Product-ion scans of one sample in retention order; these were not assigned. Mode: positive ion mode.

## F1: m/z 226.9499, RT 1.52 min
96.872 = 4 / 106.992 = 4 / 108.986 = 9 / 109.067 = 4 / 149.059 = 5 / 158.964 = 100 / 159.968 = 7

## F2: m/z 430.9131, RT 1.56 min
104.030 = 20 / 127.144 = 21 / 133.061 = 22 / 146.042 = 21 / 149.022 = 100 / 157.085 = 39 / 176.072 = 21 / 188.985 = 21 / 193.123 = 21 / 261.123 = 22 / 272.997 = 20 / 311.167 = 37 / 315.299 = 20 / 381.060 = 27

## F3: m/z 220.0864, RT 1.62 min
100.930 = 7 / 105.070 = 11 / 108.949 = 8 / 114.981 = 8 / 115.051 = 10 / 135.090 = 7 / 142.978 = 8 / 165.051 = 7 / 165.073 = 10 / 166.989 = 9 / 189.070 = 19 / 191.086 = 100 / 192.093 = 34 / 220.087 = 8

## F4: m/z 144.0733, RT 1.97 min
102.044 = 4 / 103.052 = 6 / 115.053 = 100 / 116.058 = 16 / 117.056 = 65 / 117.067 = 48 / 118.062 = 8 / 127.053 = 14 / 128.049 = 13 / 129.054 = 5 / 142.064 = 17

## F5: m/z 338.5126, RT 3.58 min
110.069 = 51 / 129.101 = 76 / 143.116 = 86 / 147.075 = 26 / 147.111 = 38 / 170.081 = 24 / 171.112 = 30 / 217.134 = 18 / 226.128 = 22 / 240.125 = 30 / 244.129 = 100 / 244.165 = 95 / 245.129 = 19 / 274.153 = 17

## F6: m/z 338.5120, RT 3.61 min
110.070 = 42 / 129.100 = 38 / 143.117 = 96 / 147.075 = 21 / 147.111 = 19 / 170.081 = 21 / 171.113 = 38 / 217.132 = 19 / 226.129 = 32 / 240.126 = 32 / 244.129 = 100 / 244.165 = 100 / 261.122 = 18 / 312.151 = 20

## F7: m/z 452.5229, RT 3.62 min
170.079 = 9 / 187.107 = 45 / 188.094 = 7 / 201.126 = 7 / 342.254 = 7 / 380.129 = 6 / 384.810 = 7 / 390.828 = 7 / 422.840 = 19 / 437.184 = 7 / 446.849 = 9 / 449.216 = 11 / 450.249 = 7 / 452.523 = 100

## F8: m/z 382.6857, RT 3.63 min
102.053 = 60 / 110.070 = 18 / 120.078 = 17 / 129.102 = 36 / 147.112 = 50 / 156.075 = 24 / 167.081 = 43 / 185.092 = 26 / 195.077 = 54 / 196.060 = 42 / 217.132 = 35 / 244.165 = 100 / 245.168 = 17 / 341.680 = 20

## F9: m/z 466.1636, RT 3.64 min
110.070 = 9 / 128.070 = 16 / 129.075 = 7 / 129.102 = 9 / 170.082 = 29 / 185.078 = 54 / 186.085 = 7 / 188.092 = 8 / 189.095 = 7 / 223.153 = 6 / 233.071 = 16 / 279.080 = 100 / 280.080 = 16 / 466.164 = 39

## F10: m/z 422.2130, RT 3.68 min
101.070 = 4 / 102.054 = 7 / 110.069 = 19 / 129.100 = 8 / 136.076 = 5 / 141.113 = 5 / 149.022 = 100 / 150.024 = 10 / 197.128 = 7 / 213.128 = 5 / 244.133 = 7 / 244.162 = 10 / 254.155 = 4 / 264.038 = 6

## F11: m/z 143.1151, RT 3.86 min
103.051 = 11 / 106.065 = 21 / 115.052 = 100 / 116.059 = 21 / 116.140 = 8 / 117.056 = 80 / 118.056 = 16 / 118.073 = 14 / 119.049 = 16 / 126.959 = 21 / 128.050 = 92 / 129.042 = 8 / 129.067 = 17 / 132.964 = 8

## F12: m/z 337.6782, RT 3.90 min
98.059 = 8 / 110.070 = 12 / 115.086 = 7 / 129.101 = 9 / 130.048 = 40 / 136.074 = 31 / 143.117 = 100 / 144.120 = 8 / 147.075 = 48 / 171.113 = 15 / 227.101 = 17 / 233.128 = 39 / 244.129 = 98 / 261.122 = 13

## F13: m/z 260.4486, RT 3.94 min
95.083 = 7 / 97.099 = 5 / 101.106 = 8 / 121.099 = 4 / 129.101 = 100 / 130.085 = 10 / 130.104 = 6 / 141.101 = 5 / 147.112 = 9 / 186.123 = 5 / 222.160 = 4 / 240.170 = 6 / 256.193 = 21 / 257.197 = 16

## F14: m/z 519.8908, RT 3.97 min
129.101 = 6 / 183.149 = 4 / 211.144 = 9 / 217.118 = 14 / 314.171 = 100 / 519.892 = 75

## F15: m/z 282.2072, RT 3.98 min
116.069 = 19 / 129.101 = 9 / 142.096 = 8 / 192.094 = 11 / 193.098 = 5 / 203.086 = 8 / 205.101 = 24 / 214.129 = 10 / 220.088 = 100 / 221.092 = 19 / 231.082 = 5 / 235.112 = 19 / 236.115 = 6 / 263.107 = 10

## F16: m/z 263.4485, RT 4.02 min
95.083 = 12 / 101.106 = 6 / 109.100 = 5 / 129.101 = 100 / 130.085 = 10 / 130.104 = 7 / 147.112 = 8 / 186.123 = 5 / 222.159 = 4 / 240.170 = 5 / 252.938 = 11 / 253.188 = 6 / 257.197 = 17 / 258.184 = 5

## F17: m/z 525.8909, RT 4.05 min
183.149 = 4 / 211.144 = 8 / 217.118 = 10 / 314.171 = 100 / 315.174 = 17 / 524.308 = 37 / 525.893 = 26

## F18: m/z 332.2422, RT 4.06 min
116.069 = 77 / 120.079 = 72 / 128.105 = 80 / 129.103 = 86 / 130.086 = 75 / 156.076 = 80 / 211.143 = 92 / 212.130 = 95 / 244.166 = 100 / 260.951 = 99 / 263.948 = 76 / 282.209 = 91 / 329.124 = 78 / 332.245 = 89

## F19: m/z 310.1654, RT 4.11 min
104.051 = 100 / 120.079 = 27 / 129.101 = 25 / 130.048 = 19 / 130.085 = 12 / 147.112 = 26 / 181.076 = 13 / 217.134 = 31 / 226.154 = 13 / 244.165 = 96 / 245.129 = 16 / 245.168 = 12 / 251.121 = 32 / 279.115 = 24

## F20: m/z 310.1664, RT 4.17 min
104.051 = 92 / 120.080 = 17 / 129.101 = 17 / 130.085 = 12 / 147.112 = 25 / 217.133 = 22 / 226.155 = 11 / 244.165 = 100 / 245.129 = 11 / 245.148 = 10 / 245.168 = 12 / 251.121 = 12 / 279.116 = 6 / 286.165 = 7

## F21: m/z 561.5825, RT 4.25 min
120.079 = 4 / 129.101 = 4 / 185.165 = 37 / 186.167 = 4 / 187.107 = 39 / 188.110 = 4 / 213.160 = 26 / 214.164 = 4 / 244.129 = 4 / 245.114 = 6 / 300.155 = 23 / 301.156 = 5 / 558.288 = 5 / 561.583 = 100

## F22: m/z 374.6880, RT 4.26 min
102.053 = 8 / 104.051 = 11 / 129.101 = 10 / 147.112 = 17 / 167.082 = 66 / 185.092 = 34 / 215.085 = 10 / 217.133 = 24 / 226.155 = 12 / 233.095 = 31 / 244.165 = 100 / 245.128 = 9 / 245.149 = 14 / 245.167 = 11

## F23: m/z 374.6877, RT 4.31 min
102.053 = 9 / 104.051 = 9 / 129.101 = 12 / 147.111 = 19 / 167.081 = 68 / 185.092 = 34 / 215.085 = 11 / 217.133 = 21 / 226.155 = 9 / 233.095 = 37 / 244.165 = 100 / 245.129 = 10 / 245.149 = 14 / 245.167 = 11

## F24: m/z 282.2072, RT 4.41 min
129.101 = 27 / 192.093 = 8 / 193.098 = 5 / 203.085 = 12 / 205.101 = 25 / 206.104 = 5 / 220.088 = 100 / 221.092 = 20 / 235.111 = 20 / 257.197 = 7 / 263.107 = 8 / 263.953 = 64 / 264.204 = 43 / 282.208 = 28

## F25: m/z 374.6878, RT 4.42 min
129.101 = 36 / 147.111 = 21 / 167.081 = 63 / 185.092 = 37 / 217.134 = 22 / 226.155 = 11 / 233.095 = 39 / 244.166 = 100 / 245.129 = 12 / 245.149 = 11 / 245.167 = 13 / 345.929 = 11 / 351.937 = 81 / 352.271 = 23

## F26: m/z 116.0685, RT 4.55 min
96.079 = 37 / 96.990 = 22 / 103.052 = 100 / 113.105 = 16

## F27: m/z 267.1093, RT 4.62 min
95.084 = 7 / 96.080 = 4 / 98.095 = 4 / 101.105 = 8 / 112.074 = 8 / 120.080 = 6 / 127.085 = 5 / 129.101 = 100 / 130.085 = 14 / 130.104 = 10 / 144.079 = 3 / 195.149 = 4 / 205.134 = 7 / 257.195 = 7

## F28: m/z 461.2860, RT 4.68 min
110.070 = 100 / 111.072 = 6 / 129.101 = 7 / 138.065 = 8 / 178.134 = 22 / 183.149 = 7 / 206.128 = 7 / 223.155 = 66 / 224.158 = 8 / 229.154 = 16 / 251.150 = 64 / 252.153 = 7 / 433.290 = 6 / 461.286 = 13

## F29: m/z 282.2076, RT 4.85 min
129.101 = 65 / 133.059 = 20 / 147.079 = 39 / 205.101 = 24 / 220.088 = 100 / 221.092 = 25 / 235.112 = 20 / 257.196 = 10 / 262.106 = 12 / 263.106 = 13 / 267.708 = 22 / 267.958 = 31 / 270.961 = 24 / 271.212 = 18

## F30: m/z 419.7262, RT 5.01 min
133.060 = 6 / 155.080 = 13 / 183.149 = 11 / 213.087 = 11 / 217.133 = 12 / 230.113 = 100 / 231.116 = 10 / 245.128 = 9 / 252.134 = 9 / 337.223 = 27 / 338.226 = 5 / 365.218 = 22 / 366.221 = 5 / 399.202 = 10

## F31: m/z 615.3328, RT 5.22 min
116.069 = 17 / 217.133 = 34 / 229.155 = 14 / 230.113 = 27 / 235.143 = 23 / 244.129 = 49 / 245.128 = 57 / 263.140 = 25 / 341.182 = 100 / 360.191 = 73 / 484.265 = 60 / 484.768 = 27 / 540.916 = 25 / 615.332 = 29

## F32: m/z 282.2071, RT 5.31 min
95.083 = 13 / 129.101 = 100 / 130.104 = 7 / 144.101 = 7 / 161.129 = 9 / 192.093 = 6 / 205.101 = 11 / 220.088 = 53 / 221.093 = 11 / 222.160 = 6 / 235.111 = 11 / 257.197 = 15 / 270.961 = 15 / 282.206 = 8

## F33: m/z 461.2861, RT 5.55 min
110.069 = 100 / 116.069 = 42 / 120.079 = 22 / 129.100 = 63 / 136.075 = 24 / 147.075 = 17 / 183.149 = 22 / 197.129 = 28 / 223.155 = 36 / 229.154 = 45 / 244.130 = 28 / 251.150 = 67 / 263.137 = 17 / 360.196 = 17

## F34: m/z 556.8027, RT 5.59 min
116.069 = 19 / 136.074 = 18 / 230.113 = 100 / 231.116 = 16 / 235.144 = 19 / 245.128 = 11 / 263.139 = 14 / 337.223 = 11 / 360.191 = 17 / 362.279 = 8 / 365.217 = 15 / 419.729 = 8 / 430.718 = 28 / 542.912 = 8

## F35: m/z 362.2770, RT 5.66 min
116.069 = 13 / 120.080 = 13 / 128.069 = 6 / 129.101 = 20 / 171.149 = 10 / 195.114 = 4 / 199.143 = 6 / 282.208 = 6 / 342.181 = 21 / 350.267 = 4 / 356.274 = 25 / 356.944 = 5 / 359.934 = 4 / 362.278 = 100

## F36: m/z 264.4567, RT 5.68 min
95.084 = 8 / 101.106 = 6 / 129.101 = 100 / 130.085 = 11 / 130.104 = 7 / 147.112 = 7 / 186.124 = 4 / 205.133 = 4 / 222.160 = 5 / 240.170 = 5 / 251.849 = 5 / 257.197 = 19 / 257.859 = 4 / 258.183 = 4

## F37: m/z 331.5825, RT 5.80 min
116.069 = 60 / 120.079 = 35 / 128.070 = 15 / 129.101 = 100 / 130.085 = 15 / 170.081 = 29 / 199.106 = 23 / 228.133 = 27 / 229.158 = 27 / 268.165 = 15 / 308.197 = 16 / 319.232 = 19 / 326.209 = 17 / 328.981 = 17

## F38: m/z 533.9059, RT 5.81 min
215.139 = 10 / 229.154 = 16 / 281.147 = 18 / 308.160 = 7 / 326.207 = 100 / 327.210 = 15 / 533.908 = 7

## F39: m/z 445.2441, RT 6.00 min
136.074 = 99 / 155.080 = 18 / 217.133 = 28 / 229.154 = 95 / 230.158 = 12 / 235.144 = 100 / 236.147 = 14 / 245.128 = 32 / 263.139 = 41 / 286.176 = 28 / 314.179 = 13 / 383.229 = 87 / 384.232 = 17 / 399.202 = 42

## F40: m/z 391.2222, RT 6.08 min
95.084 = 5 / 120.079 = 100 / 121.083 = 11 / 124.074 = 26 / 129.101 = 32 / 142.084 = 11 / 149.023 = 6 / 184.077 = 5 / 232.133 = 13 / 233.164 = 31 / 245.185 = 11 / 250.143 = 20 / 261.160 = 9 / 391.223 = 14

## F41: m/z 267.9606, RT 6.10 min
95.083 = 10 / 101.105 = 6 / 129.101 = 100 / 130.086 = 9 / 130.104 = 6 / 147.112 = 7 / 186.123 = 6 / 222.160 = 5 / 240.171 = 5 / 257.197 = 16 / 258.183 = 5 / 263.201 = 5 / 266.205 = 8 / 267.960 = 16

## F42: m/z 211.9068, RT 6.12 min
101.105 = 9 / 102.088 = 14 / 105.069 = 8 / 114.091 = 7 / 129.101 = 100 / 130.083 = 10 / 130.106 = 10 / 141.100 = 12 / 147.112 = 8 / 183.148 = 12 / 185.131 = 8 / 196.814 = 7 / 205.132 = 12 / 211.908 = 30

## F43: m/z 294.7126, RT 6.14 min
95.083 = 20 / 97.099 = 7 / 105.068 = 13 / 107.048 = 20 / 129.101 = 100 / 130.083 = 9 / 141.103 = 7 / 147.112 = 7 / 178.078 = 5 / 186.123 = 8 / 191.087 = 5 / 192.093 = 6 / 220.089 = 17 / 257.197 = 7

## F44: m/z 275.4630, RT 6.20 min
95.084 = 11 / 97.063 = 6 / 97.099 = 6 / 109.099 = 5 / 112.076 = 6 / 129.101 = 100 / 130.085 = 10 / 130.104 = 9 / 141.102 = 5 / 144.080 = 6 / 147.111 = 8 / 222.162 = 6 / 257.197 = 11 / 270.961 = 5

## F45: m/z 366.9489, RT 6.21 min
95.084 = 13 / 116.070 = 30 / 120.079 = 31 / 128.070 = 14 / 129.101 = 100 / 132.101 = 23 / 257.194 = 20 / 351.934 = 13 / 356.271 = 14 / 360.945 = 18 / 361.278 = 14 / 364.266 = 20 / 365.250 = 14 / 366.949 = 64

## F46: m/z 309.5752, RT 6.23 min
95.084 = 12 / 129.101 = 100 / 130.064 = 13 / 135.115 = 11 / 141.100 = 11 / 144.079 = 16 / 147.111 = 15 / 255.112 = 9 / 257.198 = 17 / 263.955 = 11 / 293.690 = 9 / 294.714 = 9 / 294.963 = 13 / 296.965 = 10

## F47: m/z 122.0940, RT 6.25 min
95.051 = 5 / 96.982 = 6 / 99.946 = 5 / 100.942 = 3 / 103.053 = 46 / 104.057 = 4 / 105.045 = 13 / 105.067 = 100 / 106.048 = 6 / 106.071 = 14 / 107.074 = 8 / 109.941 = 12

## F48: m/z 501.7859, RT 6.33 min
116.069 = 25 / 136.074 = 34 / 185.164 = 25 / 213.159 = 16 / 229.154 = 92 / 245.129 = 13 / 263.173 = 100 / 264.177 = 12 / 286.175 = 11 / 383.229 = 36 / 384.235 = 10 / 395.712 = 13 / 399.204 = 19 / 501.787 = 11

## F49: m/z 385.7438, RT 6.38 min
120.079 = 100 / 129.101 = 12 / 132.100 = 52 / 171.149 = 29 / 184.140 = 26 / 188.143 = 17 / 195.112 = 13 / 197.128 = 18 / 198.135 = 12 / 199.144 = 47 / 277.155 = 19 / 279.170 = 11 / 298.212 = 17 / 342.180 = 28

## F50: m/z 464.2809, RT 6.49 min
120.079 = 74 / 127.085 = 37 / 129.100 = 100 / 130.049 = 33 / 133.061 = 34 / 148.060 = 95 / 155.080 = 54 / 199.180 = 43 / 217.133 = 45 / 256.152 = 50 / 257.197 = 32 / 342.181 = 65 / 413.254 = 34 / 452.286 = 50

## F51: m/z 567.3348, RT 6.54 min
116.068 = 6 / 120.080 = 5 / 129.101 = 11 / 136.073 = 5 / 155.042 = 10 / 215.139 = 5 / 229.155 = 7 / 266.165 = 4 / 278.134 = 5 / 295.162 = 100 / 296.166 = 10 / 565.312 = 7

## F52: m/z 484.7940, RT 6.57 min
120.079 = 13 / 132.101 = 73 / 279.171 = 13 / 297.186 = 90 / 297.688 = 29 / 298.178 = 20 / 342.181 = 12 / 345.713 = 99 / 346.215 = 29 / 397.244 = 27 / 447.212 = 100 / 448.214 = 27 / 473.275 = 28 / 484.795 = 12

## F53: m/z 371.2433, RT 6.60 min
98.058 = 5 / 100.073 = 8 / 110.070 = 100 / 111.042 = 8 / 111.072 = 6 / 128.069 = 33 / 129.100 = 11 / 158.080 = 5 / 170.081 = 9 / 222.159 = 31 / 223.163 = 4 / 232.134 = 12 / 250.151 = 12 / 259.155 = 5

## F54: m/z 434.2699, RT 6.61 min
120.079 = 34 / 129.101 = 17 / 132.101 = 68 / 169.133 = 24 / 197.128 = 40 / 247.164 = 21 / 279.169 = 18 / 295.189 = 70 / 295.691 = 29 / 296.195 = 61 / 342.181 = 19 / 393.248 = 20 / 395.264 = 100 / 396.267 = 28

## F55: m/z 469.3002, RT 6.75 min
112.074 = 15 / 128.070 = 19 / 156.064 = 7 / 159.044 = 8 / 215.106 = 23 / 232.133 = 20 / 233.117 = 7 / 250.143 = 18 / 405.201 = 18 / 406.205 = 9 / 429.202 = 7 / 447.212 = 100 / 448.215 = 39 / 449.218 = 9

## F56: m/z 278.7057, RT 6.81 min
105.068 = 22 / 115.052 = 8 / 129.100 = 13 / 191.086 = 45 / 192.093 = 98 / 193.097 = 12 / 201.044 = 9 / 202.078 = 24 / 203.085 = 25 / 204.092 = 11 / 205.101 = 9 / 219.081 = 11 / 220.088 = 100 / 221.091 = 10

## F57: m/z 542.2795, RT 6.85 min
120.079 = 70 / 136.075 = 85 / 169.133 = 100 / 183.149 = 46 / 197.128 = 51 / 213.087 = 58 / 217.133 = 44 / 245.127 = 54 / 284.159 = 52 / 296.198 = 51 / 337.225 = 47 / 395.265 = 58 / 409.207 = 49 / 473.273 = 83

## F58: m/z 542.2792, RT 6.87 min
120.080 = 32 / 132.101 = 51 / 136.074 = 44 / 183.148 = 35 / 213.087 = 30 / 337.221 = 32 / 342.181 = 33 / 352.703 = 29 / 395.267 = 24 / 409.208 = 27 / 473.275 = 100 / 474.280 = 28 / 508.275 = 46 / 528.283 = 33

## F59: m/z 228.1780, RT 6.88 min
95.084 = 18 / 97.966 = 18 / 103.053 = 30 / 105.069 = 21 / 112.073 = 37 / 128.936 = 18 / 129.099 = 100 / 130.061 = 28 / 130.084 = 34 / 133.063 = 21 / 141.100 = 24 / 167.061 = 30 / 184.076 = 19 / 202.156 = 18

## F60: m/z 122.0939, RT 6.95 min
95.048 = 12 / 99.946 = 3 / 103.052 = 73 / 105.043 = 18 / 105.068 = 100 / 106.071 = 19 / 109.943 = 4 / 120.087 = 6

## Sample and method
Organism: Xenorhabdus
Mass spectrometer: impact
Preparation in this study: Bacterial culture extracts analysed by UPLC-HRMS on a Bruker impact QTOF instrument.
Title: Xenorhabdus Photorhabdus GoetheUni
Repository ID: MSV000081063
